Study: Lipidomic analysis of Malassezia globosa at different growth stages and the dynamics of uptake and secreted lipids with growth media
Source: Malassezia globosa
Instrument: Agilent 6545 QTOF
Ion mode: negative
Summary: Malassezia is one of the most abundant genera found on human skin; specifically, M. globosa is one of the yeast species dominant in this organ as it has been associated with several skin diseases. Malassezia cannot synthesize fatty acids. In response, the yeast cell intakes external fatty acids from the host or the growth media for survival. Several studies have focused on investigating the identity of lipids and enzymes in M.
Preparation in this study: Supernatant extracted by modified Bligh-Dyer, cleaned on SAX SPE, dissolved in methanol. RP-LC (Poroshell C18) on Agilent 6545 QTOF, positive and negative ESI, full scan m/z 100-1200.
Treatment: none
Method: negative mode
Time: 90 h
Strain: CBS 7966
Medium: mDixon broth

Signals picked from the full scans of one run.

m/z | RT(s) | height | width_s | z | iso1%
698.509 | 766 | 9.9e2 | 6 | - | -
160.011 | 766 | 8.4e2 | 5 | - | -
200.060 | 766 | 8.3e2 | 9 | - | -
202.999 | 767 | 8.6e2 | 21 | - | -
219.011 | 767 | 9.2e2 | 6 | - | -
220.028 | 767 | 8.8e2 | 9 | - | -
105.018 | 768 | 1.5e3 | 3 | - | -
159.021 | 769 | 1.1e3 | 2 | - | -
161.005 | 769 | 1.0e3 | 3 | - | -
177.003 | 769 | 9.8e2 | 7 | - | -
175.874 | 769 | 9.4e2 | 4 | - | -
128.999 | 770 | 1.3e3 | 2 | - | -
255.234 | 770 | 1.2e3 | 6 | - | -
161.024 | 771 | 9.1e2 | 3 | - | -
145.049 | 772 | 1.0e3 | 4 | - | -
201.056 | 772 | 1.0e3 | 7 | - | -
174.828 | 772 | 8.6e2 | 4 | - | -
104.001 | 772 | 9.2e2 | 5 | - | -
149.004 | 773 | 1.3e3 | 4 | - | -
113.003 | 773 | 1.7e3 | 15 | - | -
529.324 | 773 | 9.7e2 | 7 | - | -
513.329 | 774 | 1.7e3 | 10 | - | -
797.540 | 774 | 1.3e3 | 4 | - | -
814.537 | 774 | 1.6e3 | 4 | - | -
741.587 | 774 | 1.4e3 | 6 | 1 | 66
698.543 | 774 | 1.3e3 | 5 | - | -
159.022 | 774 | 1.1e3 | 8 | - | -
813.541 | 774 | 1.1e3 | 5 | - | -
132.923 | 775 | 1.7e3 | 8 | - | -
740.532 | 775 | 1.6e3 | 2 | - | -
218.928 | 775 | 1.5e3 | 11 | - | -
337.206 | 775 | 1.3e3 | 4 | - | -
771.541 | 775 | 1.3e3 | 3 | - | -
791.507 | 775 | 1.3e3 | 7 | 1 | 62
219.049 | 775 | 1.3e3 | 9 | - | -
128.002 | 775 | 1.2e3 | 7 | - | -
472.315 | 775 | 8.5e2 | 6 | - | -
293.180 | 775 | 1.6e3 | 6 | - | -
814.543 | 775 | 1.2e3 | 3 | - | -
768.541 | 775 | 1.1e3 | 5 | - | -
812.543 | 775 | 1.0e3 | 4 | - | -
796.543 | 775 | 9.7e2 | 5 | - | -
801.536 | 775 | 8.6e2 | 3 | 1 | 57
417.324 | 775 | 1.4e3 | 5 | 1 | 39
743.545 | 775 | 1.1e3 | 4 | - | -
785.538 | 775 | 9.0e2 | 4 | - | -
740.506 | 775 | 8.7e2 | 3 | - | -
1334.054 | 776 | 1.2e3 | 3 | 1 | 75
246.065 | 776 | 9.9e2 | 10 | - | -
429.304 | 776 | 1.2e3 | 7 | - | -
429.286 | 776 | 9.4e2 | 7 | - | -
473.311 | 776 | 1.3e3 | 6 | 1 | 41
186.957 | 776 | 1.0e3 | 5 | - | -
415.322 | 777 | 9.6e2 | 6 | - | -
459.317 | 777 | 9.2e2 | 5 | - | -
218.053 | 777 | 8.9e2 | 20 | - | -
160.012 | 777 | 8.5e2 | 8 | - | -
200.060 | 777 | 8.5e2 | 6 | - | -
532.322 | 778 | 9.7e2 | 5 | - | -
112.006 | 778 | 1.5e3 | 3 | - | -
247.024 | 778 | 1.1e3 | 4 | - | -
177.001 | 778 | 1.0e3 | 10 | - | -
245.028 | 779 | 9.0e2 | 12 | - | -
218.032 | 779 | 1.5e3 | 8 | - | -
177.014 | 780 | 8.6e2 | 2 | - | -
231.012 | 780 | 1.3e3 | 4 | - | -
134.894 | 780 | 1.2e3 | 2 | - | -
263.035 | 781 | 8.3e2 | 16 | - | -
247.061 | 782 | 1.7e3 | 2 | - | -
116.026 | 782 | 9.9e2 | 13 | - | -
471.383 | 782 | 9.0e2 | 10 | - | -
247.026 | 782 | 1.2e3 | 12 | - | -
128.001 | 783 | 1.3e3 | 5 | - | -
185.010 | 783 | 1.0e3 | 3 | - | -
202.999 | 783 | 9.7e2 | 3 | - | -
109.041 | 784 | 1.0e3 | 4 | - | -
161.004 | 784 | 1.4e3 | 7 | - | -
159.022 | 784 | 1.1e3 | 3 | - | -
221.025 | 784 | 1.0e3 | 12 | - | -
158.036 | 785 | 8.4e2 | 9 | - | -
246.065 | 785 | 1.2e3 | 5 | - | -
160.009 | 785 | 1.1e3 | 6 | - | -
780.602 | 786 | 9.0e2 | 5 | 1 | 79
192.015 | 786 | 1.0e3 | 2 | - | -
532.319 | 786 | 9.8e2 | 12 | - | -
174.828 | 787 | 8.7e2 | 8 | - | -
206.014 | 788 | 1.3e3 | 4 | - | -
104.021 | 788 | 9.1e2 | 3 | - | -
161.004 | 789 | 8.9e2 | 4 | - | -
957.968 | 790 | 1.1e3 | 3 | - | -
173.010 | 791 | 1.3e3 | 5 | - | -
136.863 | 791 | 8.7e2 | 3 | - | -
192.015 | 791 | 9.5e2 | 4 | - | -
217.034 | 792 | 8.9e2 | 2 | - | -
159.033 | 792 | 1.1e3 | 15 | - | -
233.030 | 792 | 1.0e3 | 20 | - | -
145.049 | 792 | 8.4e2 | 4 | - | -
156.014 | 793 | 1.5e3 | 9 | - | -
159.021 | 793 | 9.3e2 | 8 | - | -
109.041 | 795 | 1.1e3 | 5 | - | -
177.017 | 795 | 1.0e3 | 4 | - | -
284.269 | 795 | 9.1e2 | 24 | - | -
1033.242 | 795 | 8.9e2 | 4 | - | -
1004.230 | 795 | 1.1e3 | 5 | - | -
219.029 | 795 | 1.4e3 | 3 | - | -
1008.227 | 795 | 1.0e3 | 6 | - | -
125.899 | 795 | 1.0e3 | 10 | - | -
529.323 | 795 | 9.5e2 | 20 | - | -
246.064 | 795 | 8.3e2 | 2 | - | -
202.002 | 797 | 8.6e2 | 8 | - | -
443.320 | 797 | 8.5e2 | 8 | - | -
473.402 | 797 | 1.8e3 | 7 | - | -
231.011 | 797 | 1.2e3 | 6 | - | -
218.031 | 797 | 1.5e3 | 6 | - | -
145.049 | 798 | 8.7e2 | 2 | - | -
201.055 | 798 | 1.2e3 | 1 | - | -
203.034 | 798 | 8.3e2 | 2 | - | -
275.019 | 799 | 9.0e2 | 8 | - | -
559.327 | 799 | 9.6e2 | 9 | - | -
231.015 | 799 | 8.5e2 | 3 | - | -
123.902 | 801 | 1.5e3 | 6 | - | -
239.060 | 802 | 1.1e3 | 10 | - | -
129.003 | 802 | 1.0e3 | 3 | - | -
1094.245 | 802 | 8.9e2 | 7 | 1 | 96
532.321 | 803 | 9.9e2 | 14 | - | -
247.061 | 803 | 1.3e3 | 12 | - | -
175.874 | 803 | 8.3e2 | 3 | - | -
156.014 | 804 | 1.7e3 | 3 | - | -
175.022 | 804 | 1.6e3 | 7 | - | -
235.023 | 804 | 1.4e3 | 4 | - | -
223.028 | 804 | 8.6e2 | 6 | - | -
173.028 | 805 | 8.7e2 | 4 | - | -
176.020 | 805 | 8.4e2 | 22 | - | -
159.022 | 806 | 9.5e2 | 7 | - | -
489.311 | 807 | 1.4e3 | 3 | - | -
136.862 | 807 | 1.1e3 | 4 | - | -
201.056 | 807 | 1.1e3 | 11 | - | -
134.894 | 807 | 9.8e2 | 2 | - | -
284.268 | 807 | 8.4e2 | 7 | - | -
185.011 | 808 | 1.1e3 | 3 | - | -
517.320 | 808 | 9.2e2 | 9 | - | -
104.997 | 808 | 1.9e3 | 6 | - | -
128.998 | 808 | 1.2e3 | 3 | - | -
246.065 | 808 | 9.0e2 | 10 | - | -
104.021 | 809 | 1.0e3 | 11 | - | -
173.028 | 809 | 9.2e2 | 8 | - | -
160.009 | 809 | 9.0e2 | 8 | - | -
559.329 | 810 | 1.1e3 | 3 | - | -
148.008 | 810 | 1.1e3 | 1 | - | -
529.323 | 810 | 1.0e3 | 2 | - | -
129.003 | 811 | 1.1e3 | 4 | - | -
200.025 | 811 | 9.7e2 | 4 | - | -
230.014 | 812 | 1.3e3 | 4 | - | -
221.025 | 813 | 1.1e3 | 6 | - | -
177.002 | 813 | 1.0e3 | 3 | - | -
643.534 | 813 | 1.3e3 | 5 | - | -
132.013 | 813 | 1.9e3 | 8 | - | -
160.011 | 813 | 8.7e2 | 4 | - | -
532.321 | 814 | 9.0e2 | 7 | - | -
102.006 | 814 | 1.2e3 | 2 | - | -
644.537 | 815 | 8.5e2 | 5 | - | -
220.028 | 815 | 1.1e3 | 8 | - | -
233.030 | 815 | 1.0e3 | 3 | - | -
429.304 | 815 | 9.8e2 | 3 | - | -
147.065 | 815 | 8.8e2 | 3 | - | -
116.929 | 816 | 1.0e3 | 5 | - | -
155.017 | 816 | 1.2e3 | 2 | - | -
517.325 | 817 | 1.2e3 | 2 | - | -
176.006 | 818 | 1.1e3 | 3 | - | -
231.014 | 818 | 1.0e3 | 2 | - | -
104.001 | 818 | 8.7e2 | 8 | - | -
899.738 | 819 | 9.0e2 | 6 | 1 | 52
193.012 | 820 | 8.9e2 | 6 | - | -
142.925 | 820 | 1.2e3 | 4 | - | -
102.006 | 820 | 8.4e2 | 4 | - | -
190.019 | 821 | 1.5e3 | 17 | - | -
206.014 | 821 | 1.1e3 | 7 | - | -
173.010 | 821 | 9.8e2 | 9 | - | -
148.008 | 822 | 1.3e3 | 7 | - | -
559.327 | 822 | 9.6e2 | 5 | - | -
219.011 | 822 | 8.8e2 | 10 | - | -
247.025 | 822 | 1.4e3 | 9 | - | -
159.024 | 822 | 9.1e2 | 4 | - | -
957.969 | 823 | 8.4e2 | 19 | - | -
104.997 | 824 | 1.7e3 | 3 | - | -
202.999 | 824 | 1.0e3 | 6 | - | -
278.034 | 825 | 8.5e2 | 11 | - | -
107.025 | 826 | 8.5e2 | 8 | - | -
275.019 | 827 | 9.1e2 | 4 | - | -
262.039 | 827 | 8.5e2 | 8 | - | -
129.003 | 828 | 1.2e3 | 4 | - | -
221.009 | 828 | 1.1e3 | 5 | - | -
582.515 | 828 | 1.2e3 | 5 | - | -
191.016 | 829 | 1.6e3 | 5 | - | -
160.009 | 829 | 1.0e3 | 6 | - | -
177.001 | 830 | 9.3e2 | 2 | - | -
139.007 | 831 | 1.2e3 | 3 | - | -
1096.861 | 831 | 1.1e3 | 5 | - | -
337.207 | 831 | 1.1e3 | 3 | - | -
737.180 | 831 | 8.9e2 | 5 | - | -
